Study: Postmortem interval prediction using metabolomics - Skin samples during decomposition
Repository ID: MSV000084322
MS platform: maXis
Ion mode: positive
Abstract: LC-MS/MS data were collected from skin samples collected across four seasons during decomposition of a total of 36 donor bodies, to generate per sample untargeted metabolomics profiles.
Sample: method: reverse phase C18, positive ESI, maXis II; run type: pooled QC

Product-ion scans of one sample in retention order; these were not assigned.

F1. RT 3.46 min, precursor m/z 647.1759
{"m_z": [149.0612,315.1205,332.1455,332.9505,333.0205,333.0633,333.2180,334.0657,335.0552,335.1667,336.0526,336.9873,337.1035,338.1108,339.1119,447.9641],
 "height": [2,3,2,1,5,45,1,8,5,1,2,2,100,16,2,1]}

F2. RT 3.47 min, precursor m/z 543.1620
{"m_z": [84.8882,95.0108,154.9983,155.9683,168.9628,208.1080,233.0729,238.8835,247.9391,262.1034,263.0925,283.0345,284.0050,295.0948,332.9583,333.0702,334.0738,337.0686,337.1073,338.2199,340.8892,342.8903,345.2140,368.3295,403.9263,413.9009,414.9229,424.4885,427.1085,441.9922,443.9547,452.9257,453.9527,498.4776,505.2442,530.2416],
 "height": [13,24,14,13,12,13,43,13,13,11,10,12,13,14,15,66,12,50,100,11,13,15,10,13,12,11,14,12,12,12,10,18,18,16,15,12]}

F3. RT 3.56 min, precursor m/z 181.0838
{"m_z": [131.9722,143.0747,152.0980,153.0968,159.9692,177.9794,181.0813],
 "height": [17,22,13,25,41,14,100]}

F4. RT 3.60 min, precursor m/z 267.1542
{"m_z": [105.0364,113.1043,145.0868,163.0800,167.1138,181.0197,195.1111,206.1429,245.0395,249.0989,249.1216,264.0502],
 "height": [100,85,69,62,91,93,99,85,24,15,31,69]}

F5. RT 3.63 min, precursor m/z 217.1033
{"m_z": [105.0072,105.0340,106.0211,106.0382,110.0664,157.9375,188.0407,195.0408,195.9843,196.9941,197.0175,199.1360,215.0211,217.0995],
 "height": [11,34,14,9,4,6,9,10,16,11,10,14,32,100]}

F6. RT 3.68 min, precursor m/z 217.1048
{"m_z": [80.9465,97.9922,105.0340,142.0626,178.9977,215.0308],
 "height": [13,9,100,14,23,15]}

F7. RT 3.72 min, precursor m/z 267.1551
{"m_z": [81.0663,97.1003,121.1042,125.0548,167.1384,197.0219,227.0685,233.1387,238.0143,245.1029,247.1009,249.2032,263.0838,264.0693,265.1552,267.1536],
 "height": [22,23,20,31,15,26,30,11,12,22,32,21,16,15,24,100]}

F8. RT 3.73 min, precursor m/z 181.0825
{"m_z": [137.0950,139.1097,159.0354,159.9692,165.1660,177.9731,181.0800],
 "height": [5,12,9,13,13,12,100]}

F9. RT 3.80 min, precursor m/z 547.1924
{"m_z": [205.0773,223.2329,233.0774,234.0622,234.0821,256.1078,321.9211,337.1039,338.0474,338.1084,339.1080,408.0732,430.9873,455.4958,470.9762,505.2855],
 "height": [1,1,17,1,3,1,1,100,4,23,5,2,1,1,1,1]}

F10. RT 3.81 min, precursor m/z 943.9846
{"m_z": [288.1610,337.1086,339.2128,365.1269,373.0627,405.0462,428.0598,443.0580,459.0988,461.9113,487.0683,521.0812,533.1427,537.2053,566.9967,583.0600,584.1217,627.0707,663.3173,670.2461,677.9146,700.9346,769.9941,789.8583,941.4072,942.1440,943.9898],
 "height": [10,8,9,4,7,7,7,9,2,4,6,6,5,5,5,4,5,4,6,4,5,3,5,5,5,3,100]}

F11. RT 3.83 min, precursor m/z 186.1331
{"m_z": [91.0559,139.1186,144.0032,145.1016,161.0945,163.1128,167.0794,167.1106,170.0551,179.9598,181.0383,182.0805,182.1317,182.1545,186.1362],
 "height": [15,16,14,15,9,100,10,16,16,6,5,12,13,3,43]}

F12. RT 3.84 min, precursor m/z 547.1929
{"m_z": [130.9942,133.9698,211.0480,232.9650,233.0329,233.0782,235.0750,281.1539,282.0854,311.1818,336.0565,336.7983,337.1051,338.1115,339.1156,365.0795,365.1542,390.0482,416.0533,489.3307,495.1677,511.1699,527.1924,529.2096],
 "height": [1,1,1,1,2,14,1,1,1,1,2,1,100,21,4,1,1,1,1,1,1,1,1,1]}

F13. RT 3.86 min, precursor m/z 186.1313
{"m_z": [105.0346,117.0545,145.0975,163.1166,164.1119,165.1071,171.1704,181.1166,186.1298],
 "height": [19,35,55,100,37,20,6,23,70]}

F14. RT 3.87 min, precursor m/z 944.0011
{"m_z": [191.0194,273.1358,337.1278,339.1895,365.0595,366.1299,373.0359,433.0395,519.1581,523.0671,540.8097,543.3101,571.2975,599.8907,623.1720,627.3441,635.3405,640.7108,663.2717,665.2064,703.0170,739.9626,831.7627,933.2162,941.5151],
 "height": [67,67,97,65,100,74,56,72,42,40,39,93,81,61,37,35,75,67,70,49,63,68,65,82,58]}

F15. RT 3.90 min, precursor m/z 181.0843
{"m_z": [107.0817,133.0237,140.0080,141.9540,159.9726,163.0742,165.0785],
 "height": [47,46,52,31,100,39,41]}

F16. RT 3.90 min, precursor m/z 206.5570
{"m_z": [105.0313,108.9720,165.0571,171.0862,190.0882],
 "height": [100,18,21,15,29]}

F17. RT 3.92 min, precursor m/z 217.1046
{"m_z": [97.0567,105.0338,106.0306,141.0522,160.9850,177.1000,179.0119,190.1212,211.2150,215.0253,217.1081],
 "height": [12,54,18,11,20,20,8,28,17,27,100]}

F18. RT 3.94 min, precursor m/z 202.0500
{"m_z": [142.9915,183.1393,202.0481],
 "height": [17,14,100]}

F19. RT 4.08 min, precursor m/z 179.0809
{"m_z": [178.0738,179.0865],
 "height": [27,100]}

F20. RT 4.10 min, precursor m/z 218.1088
{"m_z": [90.9697,105.0318,143.8300,161.0062,165.0827,179.9872,195.0276,195.0496,215.0251,218.1085],
 "height": [22,82,7,30,24,10,6,26,60,100]}

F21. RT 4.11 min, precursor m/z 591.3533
{"m_z": [178.0792,179.0851,202.0774,205.1022,218.1084,231.1268,233.0642,233.1292,234.1377,235.1023,269.9191,278.1437,278.1889,279.1178,279.1490,279.1966,280.1913,281.1818,337.0273,337.0973,337.1253,338.0978,339.1016,339.2154,352.1271,355.1031,355.2037,365.1440,365.2394,375.0024,376.0302,409.0811,475.0032,551.2076,556.1719,557.1259],
 "height": [1,4,4,3,4,3,2,12,2,1,2,9,100,2,2,27,4,1,2,2,2,4,2,2,4,2,3,3,1,2,1,2,4,2,2,2]}

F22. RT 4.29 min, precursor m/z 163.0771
{"m_z": [105.0343,140.0334,163.0738],
 "height": [30,12,100]}

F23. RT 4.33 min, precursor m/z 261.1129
{"m_z": [182.1588,249.0645,259.2100,261.1103],
 "height": [3,5,11,100]}

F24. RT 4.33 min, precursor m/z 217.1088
{"m_z": [105.0349,106.0150,160.9277,179.0048,181.0723,195.0502,196.9848,197.0186,198.0195,214.9463,214.9994,215.0278,217.1055],
 "height": [88,17,19,10,20,13,14,14,15,12,17,29,100]}

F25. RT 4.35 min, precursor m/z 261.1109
{"m_z": [106.0730,164.0316,183.1715,215.0314,220.1508,229.0682,247.0807,261.1144],
 "height": [2,4,8,10,5,4,5,100]}

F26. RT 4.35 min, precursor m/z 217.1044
{"m_z": [80.8790,95.0835,97.1020,105.0362,105.9728,106.0390,115.9973,139.1520,154.8948,160.9868,178.9876,179.0015,195.0536,197.1097,204.0578,211.0310,215.0152,217.1030],
 "height": [15,27,38,37,6,23,18,34,19,39,20,16,17,29,22,31,64,100]}

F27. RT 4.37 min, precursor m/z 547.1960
{"m_z": [233.0819,233.9733,234.0521,234.0830,235.9046,261.0493,267.9423,336.2900,336.9850,337.0157,337.1062,337.1609,338.0502,338.1098,339.0462,339.1210,340.1127,365.0638,407.0737,427.0825,454.9417,455.0850,500.1893,509.0054,511.1805,527.1265,527.4775],
 "height": [13,2,2,3,1,1,2,1,1,3,100,1,3,20,2,2,1,1,2,1,1,1,1,2,1,1,2]}

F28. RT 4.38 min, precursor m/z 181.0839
{"m_z": [84.9476,105.0362,159.9549],
 "height": [100,100,64]}

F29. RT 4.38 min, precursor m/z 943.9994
{"m_z": [129.0580,233.0897,301.9203,328.9608,338.1092,465.0170,479.0789,481.1811,489.7881,523.6637,571.0219,662.1632,663.3804,935.5734,936.5467,943.9896],
 "height": [13,22,11,16,8,12,21,9,13,15,13,11,14,13,7,100]}

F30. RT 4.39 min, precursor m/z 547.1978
{"m_z": [131.9794,178.9918,197.0194,231.0652,233.0085,233.0462,233.0789,234.0741,336.9880,337.0230,337.1070,337.2198,338.0298,338.1134,339.1211,377.0895,526.9758],
 "height": [1,1,1,1,1,2,12,2,2,4,100,1,1,19,4,2,2]}

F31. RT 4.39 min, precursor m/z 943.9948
{"m_z": [115.0768,293.7325,314.9613,319.1992,324.0182,337.1128,337.1952,347.0433,362.9357,385.4350,430.9998,458.8398,461.1623,489.0132,518.5304,526.6681,538.2411,561.0836,587.2776,599.2511,629.3118,633.7299,650.9534,657.9900,662.3442,691.0052,755.1664,881.6860,938.6437,943.9935],
 "height": [10,6,5,6,15,4,15,9,11,3,10,7,7,6,17,8,9,6,8,8,6,3,3,4,5,5,8,8,6,100]}

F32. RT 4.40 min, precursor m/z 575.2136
{"m_z": [218.8919,233.0581,233.0826,234.9883,259.1048,259.1315,261.0996,262.1122,263.1172,265.1431,279.1024,307.0933,317.1516,331.2135,337.1038,338.0834,338.1070,339.1115,339.2147,357.2137,361.7842,364.3004,364.9973,365.0318,365.0670,365.1368,366.0591,366.1350,367.0237,367.1173,371.0291,417.5128,421.1035,534.3798,550.2647,551.1207],
 "height": [2,6,2,2,3,3,10,3,3,2,2,4,6,2,45,7,5,3,10,2,1,3,3,4,7,100,3,18,2,5,2,2,2,2,2,2]}

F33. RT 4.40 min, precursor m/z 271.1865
{"m_z": [157.1550,159.0681,203.0717,219.0503,229.2104,230.1444,230.2001,233.0720,271.1861],
 "height": [10,9,6,7,13,12,7,5,100]}

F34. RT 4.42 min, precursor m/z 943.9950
{"m_z": [191.1084,223.8687,233.0748,240.9014,267.1590,277.1007,285.1900,296.9573,302.1783,337.0980,373.0862,379.1032,472.9266,498.9231,531.0651,569.3618,589.3484,591.2020,601.0064,630.2188,640.7993,645.1891,658.9953,659.1198,683.3953,750.8725,759.2670,784.9697,821.2455,864.9604,904.0125,943.9925],
 "height": [13,7,11,11,15,12,13,12,13,13,12,12,6,13,10,3,8,7,10,11,7,6,4,11,8,10,7,11,7,8,8,100]}

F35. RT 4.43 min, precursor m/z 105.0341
{"m_z": [95.0462,105.0325],
 "height": [18,100]}

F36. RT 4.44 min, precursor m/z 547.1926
{"m_z": [187.0166,233.0454,233.0810,234.0771,234.0943,243.0594,290.0598,297.9209,335.1969,337.0038,337.1057,338.0254,338.1113,339.1047,340.0475,352.1230,355.1972,485.1208,485.3014,509.3227,512.1445,545.0593,545.2704],
 "height": [1,3,18,1,1,1,2,1,1,2,100,1,18,3,2,2,1,2,1,2,2,1,1]}

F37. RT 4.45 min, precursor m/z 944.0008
{"m_z": [205.9603,245.0680,252.9669,255.0531,292.9605,321.9213,337.1200,348.9436,567.1687,597.9760,631.0253,633.2335,663.3451,673.3191,692.0259,694.0964,697.2894,697.4120,789.9004,789.9852,901.9927,929.7025,941.1082,944.0090],
 "height": [4,13,13,11,11,8,8,3,4,9,8,6,8,6,10,11,7,4,11,8,7,4,9,100]}

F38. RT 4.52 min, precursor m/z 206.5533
{"m_z": [105.0310,125.9834,144.1496,149.0513,149.0829,179.0131,197.0132],
 "height": [100,16,26,16,31,7,21]}

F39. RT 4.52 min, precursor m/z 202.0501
{"m_z": [95.0783,105.0321,132.9913,141.0554,161.0946,185.1008,202.0501],
 "height": [11,14,3,7,10,10,100]}

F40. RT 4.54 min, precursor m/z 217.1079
{"m_z": [105.0108,105.0336,197.0147,198.0589,199.1036,215.0288],
 "height": [42,100,64,26,26,86]}
